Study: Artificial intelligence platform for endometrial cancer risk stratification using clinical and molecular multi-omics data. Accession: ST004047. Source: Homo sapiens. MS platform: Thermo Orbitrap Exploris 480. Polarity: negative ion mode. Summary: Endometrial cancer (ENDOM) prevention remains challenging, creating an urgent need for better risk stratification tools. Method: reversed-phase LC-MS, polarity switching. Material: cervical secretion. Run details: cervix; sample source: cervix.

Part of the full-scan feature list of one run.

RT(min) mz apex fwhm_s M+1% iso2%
3.66 202.108 3.3e6 4 10 -
3.72 89.024 3.8e6 11 - -
3.81 96.960 6.8e6 11 - -
3.88 116.929 5.1e6 28 - -
3.89 129.056 1.4e7 6 7 1
3.89 138.056 5.0e6 3 8 -
3.90 89.024 3.5e6 4 - -
3.91 96.960 6.3e6 4 - -
3.95 188.986 3.5e6 11 7 4
3.99 96.960 5.8e6 4 - -
3.99 116.928 5.3e6 5 - -
3.99 89.024 3.4e6 5 - -
4.03 116.928 5.9e6 3 - -
4.04 172.098 4.4e7 4 9 1
4.04 96.960 6.1e6 12 - -
4.04 254.101 3.8e6 4 9 -
4.19 374.221 1.6e7 4 19 31
4.19 398.266 1.6e7 3 21 3
4.19 338.245 1.5e7 4 17 3
4.19 401.240 9.1e6 5 20 3
4.20 116.929 6.2e6 9 - -
4.21 216.124 9.7e6 5 10 -
4.23 96.960 5.1e6 9 - -
4.24 172.991 1.4e7 8 6 5
4.33 116.929 5.9e6 9 - -
4.41 89.024 3.3e6 5 - -
4.42 192.067 3.2e6 5 10 -
4.43 96.960 4.5e6 6 - -
4.49 514.324 1.6e7 4 28 5
4.49 487.305 9.4e6 4 28 31
4.49 511.350 7.7e6 3 29 6
4.49 451.329 6.4e6 4 27 4
4.50 141.017 1.8e7 141 - -
4.50 96.960 4.4e6 11 - -
4.50 228.124 3.9e6 4 11 -
4.51 121.029 3.6e6 5 9 -
4.53 230.140 7.7e6 4 12 -
4.56 731.316 3.9e6 3 74 -
4.62 100.934 3.3e6 11 - -
4.63 186.113 1.5e8 3 9 -
4.63 208.095 9.5e6 3 10 -
4.63 268.116 9.1e6 3 14 -
4.63 125.097 3.1e6 3 9 -
4.65 89.024 3.4e6 11 - -
4.69 170.028 6.0e6 4 7 4
4.70 242.140 1.1e7 4 13 -
4.71 627.408 4.2e6 3 37 6
4.73 135.045 7.9e6 3 8 -
4.80 96.960 3.6e6 11 - -
4.83 89.024 3.2e6 13 - -
4.84 116.928 6.4e6 33 - -
4.90 173.082 5.8e6 4 8 -
4.94 96.960 3.3e6 32 - -
4.95 116.929 6.4e6 12 - -
4.98 198.114 4.2e6 4 9 -
5.05 89.024 3.2e6 9 - -
5.09 255.087 1.1e7 3 13 2
5.09 100.934 4.2e6 30 - -
5.17 116.929 7.0e6 6 - -
5.18 200.129 1.5e7 3 11 -
5.18 297.134 3.7e6 5 15 -
5.20 237.077 1.2e7 3 13 -
5.20 359.125 3.6e6 3 18 -
5.21 187.007 2.6e7 5 7 4
5.27 101.061 3.3e6 5 6 -
5.28 116.929 6.3e6 5 - -
5.28 165.041 3.4e6 4 4 5
5.32 186.114 3.2e6 4 10 -
5.35 203.033 1.2e7 11 11 1
5.35 116.929 7.0e6 33 - -
5.35 89.024 3.4e6 15 - -
5.36 121.029 1.2e8 10 8 -
5.36 265.048 6.7e6 7 18 -
5.36 206.007 4.0e6 11 13 -
5.36 115.921 3.8e6 27 - -
5.43 89.024 3.4e6 13 - -
5.44 187.098 3.1e7 3 10 1
5.44 209.079 6.2e6 3 11 -
5.45 345.155 8.6e6 6 18 3
5.45 212.129 5.7e6 3 12 -
5.47 146.966 4.0e6 48 - -
5.49 122.033 3.3e6 5 - -
5.62 214.145 4.5e6 4 13 -
5.63 171.103 7.2e6 5 10 -
5.73 141.017 1.8e7 23 - -
5.77 188.072 3.5e7 4 12 1
5.77 270.075 4.0e6 4 14 -
5.90 201.113 5.6e6 4 10 -
5.91 115.921 3.6e6 25 - -
5.96 146.966 5.0e6 28 - -
5.97 115.076 3.1e6 4 - -
6.01 228.160 6.4e6 3 12 -
6.02 116.929 5.5e6 12 - -
6.02 115.921 4.1e6 3 - -
6.03 388.270 8.9e6 5 23 3
6.03 615.307 3.5e6 6 32 -
6.06 115.921 3.9e6 6 - -
6.06 171.103 3.1e6 6 9 -
6.07 419.258 5.2e6 4 22 3
6.08 115.076 2.9e7 3 7 -
